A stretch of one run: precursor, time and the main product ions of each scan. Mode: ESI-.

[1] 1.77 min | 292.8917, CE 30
"mz","rel. int."
"232.9246","15"
"274.8811","100"
"292.8917","24"

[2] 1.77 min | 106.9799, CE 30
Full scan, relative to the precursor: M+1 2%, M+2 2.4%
"mz","rel. int."
"79.9564","17"
"80.9642","4"
"106.9799","100"

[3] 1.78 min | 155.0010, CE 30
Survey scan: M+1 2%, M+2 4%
"mz","rel. int."
"59.0128","100"

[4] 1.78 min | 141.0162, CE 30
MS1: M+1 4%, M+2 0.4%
"mz","rel. int."
"52.0814","5"
"59.0128","100"
"95.9336","33"
"141.0199","22"

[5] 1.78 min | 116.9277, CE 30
"mz","rel. int."
"71.0492","7"
"99.9249","11"
"116.9277","100"

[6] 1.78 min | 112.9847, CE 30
"mz","rel. int."
"68.9947","100"
"112.9846","9"

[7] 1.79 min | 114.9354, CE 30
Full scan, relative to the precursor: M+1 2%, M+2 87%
"mz","rel. int."
"97.9305","1"
"114.9355","100"

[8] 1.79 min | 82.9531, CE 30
"mz","rel. int."
"66.9582","3"
"82.9532","100"

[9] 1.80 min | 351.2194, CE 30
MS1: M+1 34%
"mz","rel. int."
"255.2332","100"
"269.0458","9"
"274.8815","10"
"292.8925","7"
"307.2281","5"
"332.8447","5"
"351.2182","98"

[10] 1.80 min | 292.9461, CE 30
"mz","rel. int."
"232.9247","16"
"274.8813","100"

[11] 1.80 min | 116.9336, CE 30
"mz","rel. int."
"71.0493","22"
"99.9249","35"
"116.9335","100"

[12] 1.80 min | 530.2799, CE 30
"mz","rel. int."
"61.9872","1"
"122.9748","8"
"300.0579","1"
"530.2803","100"

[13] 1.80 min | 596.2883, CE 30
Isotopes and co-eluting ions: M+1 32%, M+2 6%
"mz","rel. int."
"514.2848","100"

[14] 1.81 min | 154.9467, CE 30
"mz","rel. int."
"59.0128","100"
"154.9468","28"

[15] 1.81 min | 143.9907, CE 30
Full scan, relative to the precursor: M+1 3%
"mz","rel. int."
"61.9873","100"
"125.9911","6"

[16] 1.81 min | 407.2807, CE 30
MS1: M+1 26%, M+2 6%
"mz","rel. int."
"406.7494","1"
"407.2808","100"

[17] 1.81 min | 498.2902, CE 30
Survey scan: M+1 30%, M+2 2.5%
"mz","rel. int."
"497.5737","1"
"498.2901","100"

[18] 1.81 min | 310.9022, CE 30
"mz","rel. int."
"274.8813","100"
"292.8918","57"

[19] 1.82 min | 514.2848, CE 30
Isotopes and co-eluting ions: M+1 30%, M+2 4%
"mz","rel. int."
"513.5309","1"
"514.2850","100"

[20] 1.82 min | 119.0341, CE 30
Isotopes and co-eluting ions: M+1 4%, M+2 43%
"mz","rel. int."
"59.0128","22"
"79.9564","100"
"101.9234","17"

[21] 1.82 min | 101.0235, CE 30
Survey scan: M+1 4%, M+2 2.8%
"mz","rel. int."
"57.0336","12"
"101.0235","100"

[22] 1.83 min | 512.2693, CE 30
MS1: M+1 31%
"mz","rel. int."
"511.5182","1"
"512.2692","100"

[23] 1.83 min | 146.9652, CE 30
"mz","rel. int."
"57.9746","10"
"61.9873","100"

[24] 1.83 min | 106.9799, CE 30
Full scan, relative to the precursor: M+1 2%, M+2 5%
"mz","rel. int."
"79.9564","17"
"80.9642","4"
"106.9799","100"

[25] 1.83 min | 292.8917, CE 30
"mz","rel. int."
"232.9246","14"
"274.8811","100"
"292.8917","24"

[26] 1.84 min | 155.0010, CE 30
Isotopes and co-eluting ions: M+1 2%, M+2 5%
"mz","rel. int."
"59.0129","100"

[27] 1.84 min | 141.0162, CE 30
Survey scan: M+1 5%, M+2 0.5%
"mz","rel. int."
"59.0128","100"
"141.0200","27"

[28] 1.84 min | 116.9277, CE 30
"mz","rel. int."
"71.0493","7"
"99.9250","10"
"116.9278","100"

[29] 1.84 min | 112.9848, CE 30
"mz","rel. int."
"68.9948","100"
"112.9846","9"

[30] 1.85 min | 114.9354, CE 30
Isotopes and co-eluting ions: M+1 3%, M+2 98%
"mz","rel. int."
"97.9305","1"
"114.9355","100"

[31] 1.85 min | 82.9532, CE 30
"mz","rel. int."
"66.9582","4"
"82.9531","100"

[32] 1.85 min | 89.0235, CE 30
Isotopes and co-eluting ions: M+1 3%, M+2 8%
"mz","rel. int."
"52.0048","1"
"64.0195","1"
"71.0130","2"
"78.9287","1"
"79.8952","1"
"87.0079","2"
"89.0235","100"

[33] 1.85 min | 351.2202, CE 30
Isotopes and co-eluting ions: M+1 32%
"mz","rel. int."
"255.2331","89"
"274.8812","7"
"292.8919","7"
"332.8456","5"
"351.2181","100"

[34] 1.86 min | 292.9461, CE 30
"mz","rel. int."
"232.9247","15"
"274.8812","100"

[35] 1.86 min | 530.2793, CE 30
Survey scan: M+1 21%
"mz","rel. int."
"122.9749","7"
"413.8254","1"
"530.2806","100"

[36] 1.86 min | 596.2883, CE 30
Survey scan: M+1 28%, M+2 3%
"mz","rel. int."
"514.2850","100"

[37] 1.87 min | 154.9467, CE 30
"mz","rel. int."
"59.0128","100"
"154.9467","27"

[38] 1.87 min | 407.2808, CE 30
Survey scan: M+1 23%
"mz","rel. int."
"134.0465","1"
"405.2651","1"
"407.2808","100"

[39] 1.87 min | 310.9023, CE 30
"mz","rel. int."
"274.8813","100"
"292.8919","57"

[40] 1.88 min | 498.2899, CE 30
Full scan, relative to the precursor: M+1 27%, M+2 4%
"mz","rel. int."
"498.2902","100"

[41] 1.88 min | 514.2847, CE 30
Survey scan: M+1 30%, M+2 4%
"mz","rel. int."
"514.2851","100"

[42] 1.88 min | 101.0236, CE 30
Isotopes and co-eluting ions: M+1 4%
"mz","rel. int."
"57.0335","17"
"73.0283","9"
"87.8869","8"
"101.0236","100"

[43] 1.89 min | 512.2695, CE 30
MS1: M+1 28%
"mz","rel. int."
"227.0540","1"
"512.2694","100"

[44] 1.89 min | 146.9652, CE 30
"mz","rel. int."
"57.9747","7"
"61.9873","100"

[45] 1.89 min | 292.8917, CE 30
"mz","rel. int."
"232.9247","15"
"274.8812","100"
"292.8918","25"

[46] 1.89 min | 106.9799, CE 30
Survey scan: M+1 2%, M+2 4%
"mz","rel. int."
"79.9565","16"
"80.9643","4"
"106.9800","100"

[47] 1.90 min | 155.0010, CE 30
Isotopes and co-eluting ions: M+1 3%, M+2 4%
"mz","rel. int."
"59.0128","100"

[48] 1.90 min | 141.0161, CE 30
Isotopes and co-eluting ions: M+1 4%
"mz","rel. int."
"59.0128","100"
"141.0199","27"

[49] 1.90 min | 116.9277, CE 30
"mz","rel. int."
"71.0492","8"
"99.9249","11"
"116.9277","100"

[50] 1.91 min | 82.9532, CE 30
"mz","rel. int."
"66.9583","3"
"82.9533","100"

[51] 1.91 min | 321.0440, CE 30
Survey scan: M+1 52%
"mz","rel. int."
"61.9874","14"
"67.0239","6"
"74.0238","12"
"79.9564","5"
"96.9591","6"
"106.9893","7"
"115.9196","7"
"172.8272","6"
"185.8669","6"
"193.0561","6"
"197.9507","100"
"209.1563","7"
"210.9581","10"
"242.0906","38"

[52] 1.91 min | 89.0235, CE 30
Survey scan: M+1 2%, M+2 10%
"mz","rel. int."
"71.0128","3"
"87.0079","2"
"89.0235","100"

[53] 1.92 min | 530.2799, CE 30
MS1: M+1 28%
"mz","rel. int."
"122.9749","8"
"226.9563","1"
"530.2800","100"

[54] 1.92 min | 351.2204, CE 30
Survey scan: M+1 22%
"mz","rel. int."
"255.2331","61"
"274.8812","3"
"292.8919","3"
"332.8450","3"
"351.2181","100"

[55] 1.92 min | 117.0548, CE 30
"mz","rel. int."
"71.0492","77"
"99.9249","100"
"117.0548","97"

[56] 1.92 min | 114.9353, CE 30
"mz","rel. int."
"97.9305","2"
"114.9355","100"

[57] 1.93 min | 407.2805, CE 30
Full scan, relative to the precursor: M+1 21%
"mz","rel. int."
"134.0464","1"
"405.2664","1"
"407.2807","100"

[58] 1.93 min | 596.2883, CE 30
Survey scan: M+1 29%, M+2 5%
"mz","rel. int."
"514.2849","100"

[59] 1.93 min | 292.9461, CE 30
"mz","rel. int."
"232.9248","15"
"274.8813","100"

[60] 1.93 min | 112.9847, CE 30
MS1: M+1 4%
"mz","rel. int."
"68.9948","100"
"112.9846","8"

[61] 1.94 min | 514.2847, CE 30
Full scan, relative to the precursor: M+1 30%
"mz","rel. int."
"513.5236","1"
"514.2850","100"

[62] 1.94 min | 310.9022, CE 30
"mz","rel. int."
"274.8813","100"
"292.8918","55"

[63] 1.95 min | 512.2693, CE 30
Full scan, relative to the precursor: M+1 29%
"mz","rel. int."
"511.5138","1"
"512.2695","100"

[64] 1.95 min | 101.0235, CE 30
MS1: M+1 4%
"mz","rel. int."
"51.0330","6"
"57.0335","13"
"73.0285","13"
"85.8913","6"
"101.0235","100"

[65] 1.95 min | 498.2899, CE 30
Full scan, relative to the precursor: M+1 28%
"mz","rel. int."
"415.8264","1"
"498.2904","100"

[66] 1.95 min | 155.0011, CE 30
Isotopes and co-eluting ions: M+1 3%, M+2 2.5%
"mz","rel. int."
"59.0128","100"

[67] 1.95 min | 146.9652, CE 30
"mz","rel. int."
"57.9746","8"
"61.9873","100"

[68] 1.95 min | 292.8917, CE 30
"mz","rel. int."
"232.9246","15"
"274.8811","100"
"292.8917","23"

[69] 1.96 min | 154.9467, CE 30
"mz","rel. int."
"59.0128","100"
"154.9467","27"

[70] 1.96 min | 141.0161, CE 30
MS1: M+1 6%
"mz","rel. int."
"59.0128","100"
"85.8931","4"
"141.0201","23"

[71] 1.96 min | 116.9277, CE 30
"mz","rel. int."
"71.0492","10"
"99.9249","11"
"116.9278","100"

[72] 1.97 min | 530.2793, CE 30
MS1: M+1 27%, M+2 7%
"mz","rel. int."
"122.9749","6"
"530.2802","100"

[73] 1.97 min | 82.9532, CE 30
"mz","rel. int."
"66.9582","3"
"82.9532","100"

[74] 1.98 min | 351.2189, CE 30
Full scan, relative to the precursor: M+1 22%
"mz","rel. int."
"255.2332","34"
"274.8808","1"
"292.8913","2"
"332.8454","1"
"333.2077","2"
"351.2181","100"

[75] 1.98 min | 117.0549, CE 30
"mz","rel. int."
"71.0492","85"
"99.9249","80"
"117.0548","100"

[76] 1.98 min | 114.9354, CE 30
"mz","rel. int."
"97.9304","2"
"114.9355","100"

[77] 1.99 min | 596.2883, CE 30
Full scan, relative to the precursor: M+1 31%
"mz","rel. int."
"514.2850","100"

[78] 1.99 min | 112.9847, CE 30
"mz","rel. int."
"68.9947","100"
"112.9845","7"

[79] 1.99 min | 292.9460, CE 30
"mz","rel. int."
"232.9247","15"
"274.8812","100"

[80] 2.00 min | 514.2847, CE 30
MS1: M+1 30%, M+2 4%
"mz","rel. int."
"514.2851","100"

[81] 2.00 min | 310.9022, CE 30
"mz","rel. int."
"274.8813","100"
"292.8919","56"

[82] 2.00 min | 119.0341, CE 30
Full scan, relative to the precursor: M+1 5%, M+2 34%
"mz","rel. int."
"55.9160","15"
"59.0128","28"
"79.9563","100"
"101.9232","37"

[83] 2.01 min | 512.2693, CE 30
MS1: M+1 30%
"mz","rel. int."
"511.5179","1"
"512.2692","100"

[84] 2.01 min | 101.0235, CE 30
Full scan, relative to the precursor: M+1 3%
"mz","rel. int."
"57.0335","11"
"70.9800","7"
"71.0629","7"
"73.0285","13"
"101.0235","100"

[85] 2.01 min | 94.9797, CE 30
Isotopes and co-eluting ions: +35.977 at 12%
"mz","rel. int."
"76.9691","100"
"79.9565","17"
"94.9799","91"

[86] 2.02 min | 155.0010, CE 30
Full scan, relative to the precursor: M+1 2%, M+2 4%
"mz","rel. int."
"59.0128","100"

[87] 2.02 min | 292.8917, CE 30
"mz","rel. int."
"232.9246","14"
"274.8812","100"
"292.8918","23"

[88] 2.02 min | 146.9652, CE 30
"mz","rel. int."
"57.9746","6"
"61.9874","100"

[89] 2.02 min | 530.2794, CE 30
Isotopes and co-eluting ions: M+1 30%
"mz","rel. int."
"122.9749","5"
"226.9513","1"
"530.2803","100"

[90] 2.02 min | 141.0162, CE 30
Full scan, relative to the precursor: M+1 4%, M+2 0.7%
"mz","rel. int."
"59.0129","100"
"127.0344","4"
"134.0556","5"
"141.0199","32"

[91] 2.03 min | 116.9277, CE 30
"mz","rel. int."
"71.0492","13"
"99.9249","9"
"116.9277","100"

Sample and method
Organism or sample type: Mus musculus
Mass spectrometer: Thermo Q Exactive HF-X Orbitrap
Material: Liver
Treatment: fed (control)
Method: HILIC negative mode
Extract: acetonitrile/methanol/water 4/4/2
Genotype: wild type
Sample: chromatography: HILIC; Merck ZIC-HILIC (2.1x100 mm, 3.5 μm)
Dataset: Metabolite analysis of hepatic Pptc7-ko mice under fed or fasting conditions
